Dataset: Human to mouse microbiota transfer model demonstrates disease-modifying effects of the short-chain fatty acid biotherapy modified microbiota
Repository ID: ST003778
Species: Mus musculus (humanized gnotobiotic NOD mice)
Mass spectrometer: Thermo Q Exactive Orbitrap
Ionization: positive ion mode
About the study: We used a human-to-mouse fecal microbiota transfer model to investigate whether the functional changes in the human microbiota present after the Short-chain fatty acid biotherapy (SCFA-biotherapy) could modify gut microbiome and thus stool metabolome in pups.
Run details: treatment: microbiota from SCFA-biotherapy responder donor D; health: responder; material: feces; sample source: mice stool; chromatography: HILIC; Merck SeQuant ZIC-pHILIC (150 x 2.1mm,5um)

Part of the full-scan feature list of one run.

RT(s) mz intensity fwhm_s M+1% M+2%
169 141.1138 1.2e6 111 8 -
183 568.4950 2.8e6 27 - -
184 554.4789 3.8e6 27 41 8
184 540.4647 1.3e6 17 - -
184 637.2953 1.2e6 15 52 -
188 658.5366 2.4e6 22 - -
188 592.4941 1.4e6 21 - -
189 594.2764 1.2e6 21 58 -
190 998.4448 2.2e6 27 - -
190 594.5121 1.4e6 26 - -
190 672.5544 1.2e6 22 - -
191 536.1667 4.4e6 14 50 31
191 641.5116 2.2e6 23 - -
191 634.5424 2.2e6 16 46 -
191 595.4922 2.1e6 26 28 -
191 591.4385 2.0e6 16 36 -
191 610.1848 1.6e6 13 52 46
191 577.4822 1.6e6 30 33 -
192 663.4534 3.5e6 14 37 11
192 473.3993 1.8e6 18 - -
192 739.5011 1.5e6 25 - -
192 999.4486 1.2e6 32 - -
193 612.5222 2.1e6 31 46 -
193 628.5164 1.7e6 25 37 -
193 1084.4824 1.7e6 22 60 -
193 686.5958 1.6e6 19 63 -
193 796.5952 1.5e6 16 44 -
193 575.4677 1.2e6 28 - -
194 792.5919 1.4e6 15 - -
194 593.2770 1.4e6 34 - -
194 636.5570 1.3e6 24 52 -
195 570.4812 2.8e6 26 - -
195 602.5002 2.0e6 28 - -
195 611.4887 1.3e6 14 - -
195 806.5697 1.3e6 17 66 -
195 644.5634 1.3e6 16 44 -
195 313.2741 1.2e6 71 - -
196 346.2758 1.7e6 13 - -
196 419.3525 1.5e6 29 - -
197 463.3793 3.5e6 27 44 -
197 504.3252 2.1e6 39 - -
197 480.4060 1.8e6 26 - -
197 435.3475 1.5e6 24 - -
198 585.4736 1.4e6 22 - -
198 425.3783 1.3e6 26 - -
198 433.2860 1.2e6 24 - -
198 460.4156 1.1e6 34 - -
199 165.0910 2.3e6 27 - -
199 464.4108 2.0e6 22 36 -
199 912.4084 1.8e6 27 - -
200 511.3032 5.1e6 30 - -
200 422.3283 4.7e6 29 - -
200 413.3783 4.3e6 26 36 -
200 357.3014 3.7e6 20 - -
200 151.0760 1.8e6 24 - -
200 409.3308 1.4e6 30 - -
200 391.3216 1.3e6 29 - -
200 399.3629 1.3e6 27 - -
200 383.3318 1.2e6 27 - -
200 556.5307 1.2e6 34 40 -
200 399.3271 1.1e6 25 - -
200 403.2846 4.8e6 30 - -
200 445.3685 4.3e6 29 - -
200 338.3421 4.0e6 25 24 -
200 367.2845 3.8e6 24 31 -
200 466.3898 3.5e6 24 39 -
200 411.3627 3.1e6 25 - -
200 415.3578 2.6e6 25 27 -
200 782.5702 2.0e6 17 66 -
200 470.2966 1.8e6 29 - -
200 462.3619 1.6e6 24 - -
200 323.2948 1.5e6 19 - -
200 738.6036 1.4e6 16 - -
200 958.6464 1.3e6 43 56 -
200 450.3951 1.3e6 15 - -
200 385.3474 1.3e6 30 - -
200 413.3424 1.1e6 28 - -
201 427.3577 3.7e6 34 30 -
201 396.3115 3.6e6 33 36 -
201 364.2853 1.6e6 19 - -
201 441.3009 1.6e6 24 - -
201 405.3009 1.4e6 34 - -
201 417.3372 1.2e6 51 - -
202 423.3284 2.2e6 29 - -
202 758.5685 1.2e6 18 - -
203 461.3635 1.8e6 30 - -
203 459.3475 1.7e6 34 - -
203 733.5759 1.6e6 22 - -
203 404.2876 1.5e6 17 - -
203 447.3477 1.4e6 28 - -
203 760.5841 1.2e6 18 46 -
203 460.3456 1.1e6 41 - -
204 455.2778 5.9e6 26 - -
204 493.2936 5.8e6 32 31 -
204 736.5896 5.1e6 17 44 -
204 377.2674 3.7e6 33 - -
204 329.2489 2.9e6 26 - -
204 362.2698 2.8e6 20 - -
204 431.3528 2.6e6 24 41 -
204 479.3735 2.3e6 38 40 -
204 446.3718 1.8e6 17 - -
204 335.2585 1.4e6 40 - -
204 475.3423 1.4e6 29 - -
204 311.2379 1.2e6 57 - -
204 644.5136 1.2e6 43 - -
204 344.2595 1.1e6 27 - -
205 734.5755 5.6e6 21 60 -
205 374.3272 4.7e6 20 27 -
205 327.2324 4.3e6 21 - -
205 245.2269 2.3e6 37 - -
205 264.2408 2.0e6 35 - -
205 401.3421 1.9e6 26 - -
205 379.2847 1.6e6 24 - -
205 452.3736 1.4e6 59 37 -
205 483.3091 1.4e6 24 - -
206 487.1942 1.9e6 23 - -
206 512.3380 1.6e6 19 - -
206 411.3266 1.1e6 35 - -
206 395.2975 1.1e6 36 - -
207 467.2772 3.4e6 25 30 -
207 513.3166 2.0e6 23 - -
207 538.2895 1.9e6 50 - -
207 456.2812 1.8e6 20 - -
207 850.4782 1.6e6 25 - -
207 378.2667 1.5e6 29 - -
207 309.2793 1.5e6 61 - -
207 397.2159 1.4e6 17 - -
207 365.2690 1.4e6 41 - -
207 732.5586 1.4e6 20 - -
207 477.3581 1.2e6 33 - -
208 380.1899 3.1e6 14 23 -
208 388.3064 3.0e6 48 - -
208 471.2728 2.5e6 26 - -
208 573.4020 1.7e6 35 - -
208 443.3525 1.6e6 32 - -
208 626.5003 1.2e6 26 - -
209 304.2488 5.4e6 70 - -
209 231.1384 4.5e6 16 17 -
209 284.2959 4.4e6 75 - -
209 441.2624 3.7e6 19 21 -
209 339.2893 2.3e6 27 - -
209 485.2883 2.2e6 30 - -
209 338.2774 2.0e6 24 - -
209 380.1528 2.0e6 14 - -
209 376.2597 1.8e6 33 - -
209 301.2745 1.7e6 11 - -
209 528.3315 1.7e6 21 - -
209 518.2000 1.3e6 20 - -
210 394.1686 6.0e6 15 26 -
210 219.1748 5.2e6 25 19 -
210 394.2937 4.5e6 57 - -
210 344.2799 2.6e6 23 30 -
210 253.2167 1.4e6 20 - -
210 312.2539 4.4e6 21 25 -
210 411.1951 2.5e6 17 - -
210 598.3326 2.4e6 30 - -
210 265.2533 2.2e6 14 - -
210 199.1699 2.1e6 57 - -
210 509.2899 2.0e6 38 - -
210 525.3093 1.8e6 23 - -
210 279.1595 1.6e6 48 - -
210 328.3215 1.5e6 33 - -
210 441.3379 1.4e6 58 - -
211 947.5315 2.1e6 36 - -
211 366.1737 2.0e6 16 - -
211 322.2745 1.5e6 37 - -
211 303.2316 1.3e6 65 - -
211 259.2057 1.1e6 26 - -
212 415.2120 2.9e6 29 - -
212 526.3152 2.3e6 30 - -
212 512.3039 1.4e6 26 - -
212 428.2174 1.1e6 13 - -
213 597.3293 5.8e6 29 - -
213 537.2866 4.9e6 41 - -
213 326.3062 4.2e6 63 29 -
213 296.2310 3.9e6 24 - -
213 849.4749 2.8e6 25 - -
213 271.2274 2.5e6 17 - -
213 614.3085 1.5e6 24 - -
213 680.9258 1.4e6 46 - -
213 570.3400 1.4e6 15 - -
213 288.2537 1.4e6 10 - -
213 533.0062 1.3e6 20 - -
213 568.2605 1.2e6 22 - -
213 559.3864 1.1e6 24 - -
213 414.2145 1.1e6 14 - -
214 946.5285 3.7e6 31 - -
214 325.2377 2.5e6 22 - -
214 216.1470 2.5e6 16 - -
214 331.2670 2.1e6 25 - -
214 281.2667 1.3e6 71 - -
214 394.2612 1.2e6 37 - -
214 501.1734 1.2e6 22 - -
215 545.3348 6.0e6 24 39 -
215 485.1781 1.8e6 14 - -
215 746.4647 1.3e6 34 - -
216 296.2583 2.7e6 33 - -
216 599.3414 1.3e6 24 - -
216 301.2164 1.1e6 46 - -
217 328.2496 3.2e6 18 - -
